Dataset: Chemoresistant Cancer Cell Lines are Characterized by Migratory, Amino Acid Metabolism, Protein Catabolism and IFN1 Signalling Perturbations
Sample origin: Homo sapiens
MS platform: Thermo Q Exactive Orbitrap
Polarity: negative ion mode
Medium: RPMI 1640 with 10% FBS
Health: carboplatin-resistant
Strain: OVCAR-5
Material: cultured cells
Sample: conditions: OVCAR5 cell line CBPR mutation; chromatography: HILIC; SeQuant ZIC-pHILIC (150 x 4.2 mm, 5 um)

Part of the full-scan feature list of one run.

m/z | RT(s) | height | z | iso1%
147.055 | 919 | 3.2e5 | - | -
388.814 | 920 | 5.7e5 | - | -
426.766 | 920 | 4.3e5 | - | -
239.888 | 920 | 3.9e5 | - | -
171.834 | 920 | 3.7e5 | - | -
742.661 | 920 | 3.5e5 | - | -
354.802 | 921 | 1.5e6 | - | -
474.713 | 921 | 9.5e5 | - | -
484.723 | 921 | 6.5e5 | - | -
547.729 | 921 | 5.9e5 | - | -
382.812 | 921 | 5.7e5 | - | -
405.805 | 921 | 4.6e5 | - | -
454.809 | 921 | 4.1e5 | - | -
506.794 | 921 | 3.9e5 | - | -
144.969 | 921 | 3.7e5 | - | -
365.812 | 921 | 3.6e5 | - | -
136.914 | 922 | 2.1e6 | - | -
447.772 | 922 | 7.4e5 | - | -
474.753 | 922 | 6.8e5 | - | -
388.786 | 922 | 5.5e5 | - | -
363.814 | 922 | 5.5e5 | - | -
458.748 | 922 | 4.8e5 | - | -
356.824 | 922 | 4.6e5 | - | -
152.877 | 922 | 4.5e5 | - | -
564.712 | 922 | 4.1e5 | - | -
556.715 | 922 | 3.8e5 | - | -
205.965 | 922 | 3.5e5 | - | -
325.852 | 922 | 3.1e5 | - | -
416.754 | 923 | 1.2e6 | - | -
412.761 | 923 | 1.1e6 | - | -
584.696 | 923 | 1.0e6 | - | -
442.766 | 923 | 9.7e5 | - | -
488.770 | 923 | 9.3e5 | - | -
682.705 | 923 | 8.8e5 | - | -
413.787 | 923 | 8.2e5 | - | -
536.691 | 923 | 8.2e5 | - | -
359.807 | 923 | 7.1e5 | - | -
604.727 | 923 | 5.9e5 | - | -
548.729 | 923 | 5.8e5 | - | -
684.643 | 923 | 4.8e5 | - | -
453.747 | 923 | 4.1e5 | - | -
418.792 | 923 | 3.9e5 | - | -
176.910 | 924 | 1.8e6 | - | -
414.757 | 924 | 1.8e6 | - | -
300.837 | 924 | 1.6e6 | - | -
566.729 | 924 | 1.1e6 | - | -
392.793 | 924 | 9.8e5 | - | -
408.811 | 924 | 7.6e5 | - | -
372.767 | 924 | 5.3e5 | - | -
204.941 | 924 | 4.7e5 | - | -
192.885 | 924 | 4.0e5 | - | -
493.747 | 924 | 3.3e5 | - | -
534.709 | 924 | 3.2e5 | - | -
312.787 | 925 | 1.8e6 | - | -
540.684 | 925 | 1.5e6 | - | -
522.719 | 925 | 1.5e6 | - | -
393.791 | 925 | 1.2e6 | - | -
472.716 | 925 | 1.1e6 | - | -
384.808 | 925 | 1.1e6 | - | -
523.758 | 925 | 7.9e5 | - | -
532.671 | 925 | 6.9e5 | - | -
188.972 | 925 | 3.3e5 | - | -
354.782 | 925 | 2.8e5 | - | -
300.953 | 925 | 2.6e5 | - | -
146.983 | 926 | 2.7e6 | - | -
416.795 | 926 | 1.4e6 | - | -
445.775 | 926 | 1.2e6 | - | -
475.752 | 926 | 1.1e6 | - | -
178.907 | 926 | 1.1e6 | - | -
148.980 | 926 | 1.0e6 | - | -
580.677 | 926 | 8.4e5 | - | -
578.739 | 926 | 8.2e5 | - | -
299.880 | 926 | 8.1e5 | - | -
722.697 | 926 | 8.1e5 | - | -
377.834 | 926 | 6.9e5 | - | -
519.752 | 926 | 6.7e5 | - | -
646.649 | 926 | 6.2e5 | - | -
369.788 | 926 | 6.1e5 | - | -
497.755 | 926 | 6.0e5 | - | -
441.768 | 926 | 6.0e5 | - | -
360.805 | 926 | 5.8e5 | - | -
379.832 | 926 | 5.6e5 | - | -
470.719 | 926 | 5.5e5 | - | -
398.767 | 926 | 5.3e5 | - | -
359.836 | 926 | 5.2e5 | - | -
496.747 | 926 | 5.0e5 | - | -
414.785 | 926 | 4.9e5 | - | -
145.056 | 926 | 4.2e5 | - | -
397.770 | 926 | 4.0e5 | - | -
132.926 | 926 | 3.8e5 | - | -
582.674 | 926 | 3.5e5 | - | -
152.890 | 926 | 3.5e5 | - | -
574.742 | 927 | 2.2e6 | 1 | 21
242.878 | 927 | 2.0e6 | - | -
526.737 | 927 | 2.0e6 | 1 | 32
586.693 | 927 | 1.7e6 | 1 | 31
520.721 | 927 | 1.7e6 | - | -
570.724 | 927 | 1.4e6 | - | -
436.792 | 927 | 1.4e6 | - | -
469.778 | 927 | 1.4e6 | - | -
374.765 | 927 | 1.1e6 | - | -
499.755 | 927 | 1.1e6 | - | -
412.789 | 927 | 1.0e6 | - | -
674.691 | 927 | 9.7e5 | - | -
578.679 | 927 | 9.1e5 | - | -
489.773 | 927 | 8.8e5 | - | -
495.748 | 927 | 7.8e5 | - | -
357.838 | 927 | 7.7e5 | - | -
740.663 | 927 | 7.3e5 | - | -
203.009 | 927 | 7.3e5 | - | -
626.685 | 927 | 6.8e5 | - | -
294.824 | 927 | 6.8e5 | - | -
690.662 | 927 | 6.8e5 | - | -
505.730 | 927 | 6.6e5 | - | -
530.674 | 927 | 6.6e5 | - | -
452.748 | 927 | 6.2e5 | - | -
628.683 | 927 | 6.1e5 | - | -
411.791 | 927 | 5.7e5 | - | -
624.690 | 927 | 5.6e5 | - | -
284.871 | 927 | 5.1e5 | - | -
694.656 | 927 | 4.9e5 | - | -
368.789 | 927 | 4.8e5 | - | -
226.923 | 927 | 4.8e5 | - | -
450.751 | 927 | 3.3e5 | - | -
356.799 | 928 | 2.0e6 | - | -
482.725 | 928 | 1.8e6 | - | -
634.698 | 928 | 1.6e6 | - | -
366.808 | 928 | 1.4e6 | - | -
530.731 | 928 | 1.4e6 | - | -
446.772 | 928 | 1.3e6 | - | -
437.790 | 928 | 1.2e6 | - | -
279.917 | 928 | 8.6e5 | - | -
241.921 | 928 | 8.0e5 | - | -
466.767 | 928 | 7.9e5 | - | -
498.758 | 928 | 7.6e5 | - | -
672.694 | 928 | 6.8e5 | - | -
297.883 | 928 | 6.7e5 | - | -
451.750 | 928 | 6.5e5 | - | -
542.682 | 928 | 6.5e5 | - | -
444.775 | 928 | 6.3e5 | - | -
471.745 | 928 | 5.7e5 | - | -
427.747 | 928 | 5.5e5 | - | -
676.688 | 928 | 5.2e5 | - | -
534.670 | 928 | 5.0e5 | - | -
543.755 | 928 | 4.9e5 | - | -
551.740 | 928 | 4.5e5 | - | -
590.688 | 928 | 4.4e5 | - | -
517.749 | 928 | 4.2e5 | - | -
460.767 | 928 | 2.1e6 | - | -
538.687 | 928 | 1.7e6 | - | -
614.735 | 928 | 1.6e6 | - | -
692.657 | 928 | 8.1e5 | - | -
644.651 | 928 | 7.6e5 | - | -
202.934 | 928 | 7.5e5 | - | -
429.807 | 928 | 7.5e5 | - | -
448.795 | 928 | 6.8e5 | - | -
354.828 | 928 | 6.7e5 | - | -
281.914 | 928 | 6.4e5 | - | -
516.706 | 928 | 6.3e5 | - | -
524.720 | 928 | 6.2e5 | - | -
415.797 | 928 | 6.1e5 | - | -
376.761 | 928 | 5.6e5 | - | -
199.896 | 928 | 5.4e5 | - | -
282.874 | 928 | 5.4e5 | - | -
533.711 | 928 | 5.3e5 | - | -
481.727 | 928 | 4.8e5 | - | -
510.768 | 929 | 2.0e6 | 1 | 26
568.725 | 929 | 1.6e6 | - | -
478.732 | 929 | 1.5e6 | - | -
632.701 | 929 | 1.4e6 | - | -
636.696 | 929 | 1.0e6 | - | -
239.924 | 929 | 1.0e6 | - | -
94.922 | 929 | 1.0e6 | - | -
262.842 | 929 | 9.3e5 | - | -
358.795 | 929 | 8.8e5 | - | -
522.760 | 929 | 8.3e5 | - | -
386.818 | 929 | 7.4e5 | - | -
458.791 | 929 | 6.5e5 | - | -
348.842 | 929 | 6.4e5 | - | -
432.723 | 929 | 5.9e5 | - | -
529.735 | 929 | 5.4e5 | - | -
467.768 | 929 | 5.0e5 | - | -
162.953 | 929 | 4.0e5 | - | -
576.740 | 930 | 2.5e6 | - | -
508.772 | 930 | 1.9e6 | - | -
431.815 | 930 | 1.5e6 | 1 | 39
406.801 | 930 | 1.4e6 | - | -
616.732 | 930 | 1.4e6 | - | -
680.707 | 930 | 1.4e6 | - | -
183.963 | 930 | 1.4e6 | - | -
493.780 | 930 | 1.1e6 | - | -
164.000 | 930 | 1.1e6 | - | -
383.809 | 930 | 1.1e6 | - | -
221.958 | 930 | 9.8e5 | - | -
439.800 | 930 | 9.5e5 | - | -
490.772 | 930 | 8.7e5 | - | -
414.815 | 930 | 8.7e5 | - | -
435.792 | 930 | 8.1e5 | - | -
459.793 | 930 | 7.4e5 | - | -
460.794 | 930 | 7.3e5 | - | -
768.704 | 930 | 6.3e5 | - | -
394.790 | 930 | 5.9e5 | - | -
521.760 | 930 | 4.9e5 | - | -
337.876 | 930 | 4.8e5 | - | -
738.665 | 930 | 4.4e5 | - | -
450.813 | 931 | 2.6e6 | - | -
556.776 | 931 | 2.1e6 | - | -
452.810 | 931 | 2.0e6 | 1 | 30
388.838 | 931 | 2.0e6 | - | -
494.805 | 931 | 2.0e6 | - | -
387.816 | 931 | 1.6e6 | - | -
224.916 | 931 | 1.5e6 | - | -
440.798 | 931 | 1.4e6 | - | -
114.954 | 931 | 1.3e6 | - | -
624.746 | 931 | 1.3e6 | - | -
662.741 | 931 | 1.3e6 | - | -
464.800 | 931 | 1.3e6 | - | -
378.833 | 931 | 1.2e6 | - | -
441.796 | 931 | 1.1e6 | - | -
329.858 | 931 | 8.6e5 | - | -
287.930 | 931 | 8.5e5 | - | -
664.739 | 931 | 8.2e5 | - | -
492.780 | 931 | 7.8e5 | - | -
327.923 | 931 | 7.5e5 | - | -
720.698 | 931 | 7.1e5 | - | -
358.837 | 931 | 6.9e5 | - | -
252.947 | 931 | 6.8e5 | - | -
461.794 | 931 | 6.7e5 | - | -
536.777 | 931 | 6.2e5 | - | -
554.758 | 931 | 5.6e5 | - | -
477.813 | 931 | 5.5e5 | - | -
472.821 | 931 | 5.5e5 | - | -
116.951 | 931 | 4.7e5 | - | -
289.927 | 931 | 4.4e5 | - | -
392.879 | 931 | 4.3e5 | - | -
546.763 | 931 | 4.2e5 | - | -
370.850 | 931 | 4.0e5 | - | -
622.748 | 932 | 2.5e6 | - | -
381.841 | 932 | 2.4e6 | - | -
382.839 | 932 | 2.1e6 | - | -
558.773 | 932 | 1.9e6 | - | -
496.800 | 932 | 1.8e6 | - | -
401.838 | 932 | 1.6e6 | - | -
435.821 | 932 | 1.6e6 | - | -
728.713 | 932 | 1.4e6 | - | -
308.850 | 932 | 1.4e6 | - | -
319.876 | 932 | 1.4e6 | - | -
390.835 | 932 | 1.4e6 | - | -
484.797 | 932 | 1.2e6 | - | -
402.835 | 932 | 1.1e6 | - | -
606.781 | 932 | 1.1e6 | - | -
483.796 | 932 | 1.0e6 | - | -
455.819 | 932 | 1.0e6 | - | -
328.859 | 932 | 1.0e6 | - | -
212.999 | 932 | 1.0e6 | - | -
542.808 | 932 | 9.8e5 | - | -
126.003 | 932 | 9.4e5 | - | -
730.710 | 932 | 9.2e5 | - | -
222.915 | 932 | 9.2e5 | - | -
332.877 | 932 | 9.1e5 | - | -
513.775 | 932 | 8.8e5 | - | -
478.823 | 932 | 8.4e5 | - | -
393.894 | 932 | 8.4e5 | - | -
320.875 | 932 | 8.0e5 | - | -
506.793 | 932 | 7.7e5 | - | -
383.838 | 932 | 7.6e5 | - | -
537.781 | 932 | 6.7e5 | - | -
226.913 | 932 | 5.6e5 | - | -
372.858 | 933 | 2.3e6 | - | -
710.747 | 933 | 2.2e6 | - | -
434.823 | 933 | 1.8e6 | - | -
670.753 | 933 | 1.5e6 | - | -
776.715 | 933 | 1.4e6 | - | -
454.816 | 933 | 1.4e6 | - | -
438.841 | 933 | 1.3e6 | - | -
488.803 | 933 | 1.2e6 | - | -
416.859 | 933 | 1.0e6 | - | -
264.908 | 933 | 1.0e6 | - | -
712.745 | 933 | 9.9e5 | - | -
229.971 | 933 | 9.5e5 | - | -
207.989 | 933 | 9.4e5 | - | -
816.710 | 933 | 9.3e5 | - | -
487.805 | 933 | 8.8e5 | - | -
423.832 | 933 | 7.9e5 | - | -
882.683 | 933 | 7.4e5 | - | -
1046.606 | 933 | 7.2e5 | - | -
426.838 | 933 | 7.0e5 | - | -
507.800 | 933 | 6.8e5 | - | -
396.860 | 934 | 2.7e6 | 1 | 39
269.964 | 934 | 1.8e6 | - | -
418.855 | 934 | 1.7e6 | 1 | 45
344.878 | 934 | 1.5e6 | - | -
520.826 | 934 | 1.4e6 | - | -
406.842 | 934 | 1.3e6 | - | -
373.857 | 934 | 1.2e6 | - | -
425.840 | 934 | 1.1e6 | - | -
860.698 | 934 | 9.2e5 | - | -
524.822 | 934 | 6.7e5 | - | -
132.878 | 934 | 6.4e5 | - | -
491.847 | 934 | 6.0e5 | - | -
447.834 | 934 | 6.0e5 | - | -
1048.600 | 934 | 5.9e5 | - | -
168.990 | 934 | 4.2e5 | - | -
758.752 | 935 | 2.4e6 | - | -
335.935 | 935 | 1.9e6 | - | -
323.883 | 935 | 1.6e6 | - | -
661.773 | 935 | 1.6e6 | - | -
513.829 | 935 | 1.6e6 | - | -
377.863 | 935 | 1.6e6 | - | -
555.815 | 935 | 1.5e6 | - | -
608.794 | 935 | 1.3e6 | - | -
641.774 | 935 | 1.3e6 | 1 | 49
588.792 | 935 | 1.2e6 | - | -
502.838 | 935 | 9.6e5 | - | -
365.873 | 935 | 9.5e5 | - | -
407.865 | 935 | 8.9e5 | - | -
547.864 | 935 | 8.8e5 | - | -
216.970 | 935 | 8.1e5 | - | -
460.849 | 935 | 7.6e5 | - | -
481.891 | 935 | 7.2e5 | - | -
247.982 | 935 | 6.6e5 | - | -
167.032 | 935 | 6.0e5 | - | -
129.017 | 936 | 2.2e6 | - | -
232.763 | 936 | 1.6e6 | - | -
826.727 | 936 | 1.4e6 | - | -
375.928 | 936 | 1.4e6 | - | -
449.857 | 936 | 7.9e5 | - | -
694.754 | 936 | 6.8e5 | - | -
597.811 | 936 | 5.8e5 | - | -
525.880 | 936 | 4.5e5 | - | -
234.981 | 937 | 1.5e6 | - | -
100.001 | 937 | 1.3e6 | - | -
340.945 | 937 | 9.7e5 | - | -
442.890 | 937 | 7.2e5 | - | -
236.758 | 937 | 6.4e5 | - | -
91.636 | 937 | 5.1e5 | - | -
92.068 | 937 | 3.5e5 | - | -
441.893 | 938 | 1.4e6 | - | -
234.761 | 938 | 1.3e6 | - | -
719.763 | 938 | 1.3e6 | - | -
486.854 | 938 | 1.0e6 | - | -
227.201 | 938 | 8.2e5 | - | -
103.412 | 938 | 6.2e5 | - | -
89.027 | 938 | 5.2e5 | - | -
716.787 | 939 | 2.0e6 | - | -
182.810 | 939 | 1.2e6 | - | -
174.088 | 939 | 8.6e5 | - | -
300.953 | 939 | 7.6e5 | - | -
992.688 | 939 | 7.4e5 | - | -
274.974 | 939 | 6.2e5 | - | -
602.306 | 939 | 4.9e5 | - | -
221.811 | 939 | 4.5e5 | - | -
276.713 | 939 | 4.4e5 | - | -
128.980 | 939 | 4.1e5 | - | -
96.988 | 939 | 1.6e6 | - | -
864.727 | 939 | 1.2e6 | - | -
273.925 | 939 | 1.2e6 | - | -
866.715 | 939 | 1.2e6 | - | -
228.974 | 939 | 8.6e5 | - | -
862.771 | 939 | 7.3e5 | - | -
219.981 | 939 | 7.0e5 | - | -
114.017 | 939 | 6.6e5 | - | -
176.071 | 939 | 5.8e5 | - | -
778.789 | 939 | 5.6e5 | - | -
295.405 | 940 | 2.6e6 | - | -
705.796 | 940 | 2.5e6 | - | -
614.800 | 940 | 1.8e6 | - | -
760.751 | 940 | 1.7e6 | - | -
727.777 | 940 | 1.6e6 | - | -
463.870 | 940 | 9.4e5 | - | -
147.030 | 940 | 9.1e5 | - | -
538.333 | 940 | 7.6e5 | - | -
591.817 | 940 | 6.8e5 | - | -
161.976 | 940 | 5.7e5 | - | -
732.092 | 941 | 1.3e6 | - | -
100.218 | 941 | 4.2e5 | - | -
599.832 | 942 | 2.1e6 | - | -
707.768 | 942 | 2.0e6 | - | -
886.724 | 942 | 1.9e6 | - | -
754.080 | 942 | 1.7e6 | - | -
493.868 | 942 | 1.7e6 | - | -
269.745 | 942 | 1.6e6 | - | -
169.849 | 942 | 1.4e6 | - | -
173.006 | 942 | 1.1e6 | - | -
265.750 | 942 | 1.0e6 | - | -
1003.667 | 942 | 9.7e5 | - | -
148.983 | 942 | 7.4e5 | - | -
485.351 | 942 | 6.9e5 | - | -
274.926 | 942 | 6.0e5 | - | -
767.797 | 942 | 5.4e5 | - | -
909.708 | 942 | 5.2e5 | - | -
267.747 | 943 | 2.1e6 | - | -
296.906 | 943 | 2.0e6 | - | -
441.863 | 943 | 1.8e6 | - | -
950.688 | 943 | 1.7e6 | - | -
714.814 | 943 | 1.4e6 | - | -
256.926 | 943 | 1.3e6 | - | -
906.733 | 943 | 1.1e6 | - | -
357.907 | 943 | 1.1e6 | - | -
547.827 | 943 | 1.0e6 | - | -
